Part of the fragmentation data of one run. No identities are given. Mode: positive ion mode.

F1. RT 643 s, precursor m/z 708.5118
m/z (Th),int
409.775,0.091
439.207,0.164
495.265,0.544
496.266,0.212
551.329,0.889
552.333,0.275
607.389,1.000
608.391,0.312
609.397,0.070
663.454,0.694
664.462,0.379
706.150,0.273
706.487,0.426
706.814,0.335

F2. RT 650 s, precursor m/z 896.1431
m/z (Th),int
117.091,0.675
175.131,1.000
186.124,0.368
233.174,0.841
291.215,0.383
371.241,0.367
467.312,0.440
505.337,0.382
563.375,0.477
621.419,0.383
679.461,0.395
737.498,0.382
795.547,0.358
853.587,0.385

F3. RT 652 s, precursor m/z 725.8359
m/z (Th),int
389.251,0.327
409.263,0.208
438.288,0.260
447.292,0.186
505.340,0.222
525.349,0.214
641.437,0.149
679.457,0.322
723.086,0.183
723.296,0.361
723.503,0.255
723.693,0.443
723.901,0.197
725.828,1.000

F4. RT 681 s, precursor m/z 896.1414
m/z (Th),int
117.091,1.000
157.119,0.294
175.133,0.708
186.122,0.468
215.145,0.295
233.177,0.467
291.215,0.299
505.335,0.365
525.351,0.241
563.370,0.281
583.896,0.243
621.416,0.247
737.499,0.267
795.542,0.299

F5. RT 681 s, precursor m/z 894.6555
m/z (Th),int
117.091,0.616
157.125,0.336
175.133,1.000
186.125,0.302
233.176,0.742
255.155,0.237
389.255,0.341
438.283,0.347
447.294,0.416
505.337,0.283
563.374,0.337
621.418,0.288
679.456,0.256
853.593,0.304

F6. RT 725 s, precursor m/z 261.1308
m/z (Th),int
122.070,0.061
123.093,0.088
124.095,0.061
135.091,0.061
143.060,0.064
162.113,0.060
162.136,0.061
172.084,0.065
176.116,0.081
187.126,0.076
192.872,0.059
204.133,0.070
219.124,0.083
261.132,1.000

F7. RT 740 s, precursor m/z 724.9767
m/z (Th),int
582.018,0.112
602.019,0.088
637.947,0.047
663.945,0.041
681.959,0.104
683.950,0.253
684.950,0.040
685.956,0.053
701.961,1.000
702.962,0.125
703.958,0.385
704.967,0.060
711.956,0.157
713.955,0.065

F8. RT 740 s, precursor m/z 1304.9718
m/z (Th),int
683.954,0.177
684.952,0.042
685.950,0.072
701.961,1.000
702.967,0.146
703.960,0.405
704.960,0.040
711.956,0.081
713.950,0.040
1304.969,0.148

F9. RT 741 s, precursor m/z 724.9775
m/z (Th),int
582.017,0.178
602.023,0.121
637.946,0.038
663.941,0.051
681.959,0.161
683.952,0.282
685.943,0.074
701.962,1.000
702.966,0.172
703.959,0.506
704.955,0.061
711.954,0.159
713.955,0.092
724.968,0.081

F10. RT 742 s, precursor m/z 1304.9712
m/z (Th),int
681.953,0.042
683.950,0.164
685.953,0.067
701.962,1.000
702.964,0.173
703.960,0.571
704.965,0.058
711.956,0.107
713.954,0.054
1304.967,0.222

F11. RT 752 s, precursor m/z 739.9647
m/z (Th),int
455.986,0.109
540.012,0.242
541.009,0.127
598.004,0.107
602.023,0.730
603.011,0.126
622.023,0.129
677.968,1.000
678.963,0.113
695.974,0.826
701.963,0.140
721.948,0.826
722.953,0.266
739.963,0.798

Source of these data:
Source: Mus musculus
Acquired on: impact
Run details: extract: methanol-water (1:1); method: C18 RP-UHPLC, Bruker Maxis Impact, positive ESI; material: caecum tissue; health: healthy
Dataset: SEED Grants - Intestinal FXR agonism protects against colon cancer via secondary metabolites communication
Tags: SEED Grants, Mouse, GNPS, Metabolomics
Accession: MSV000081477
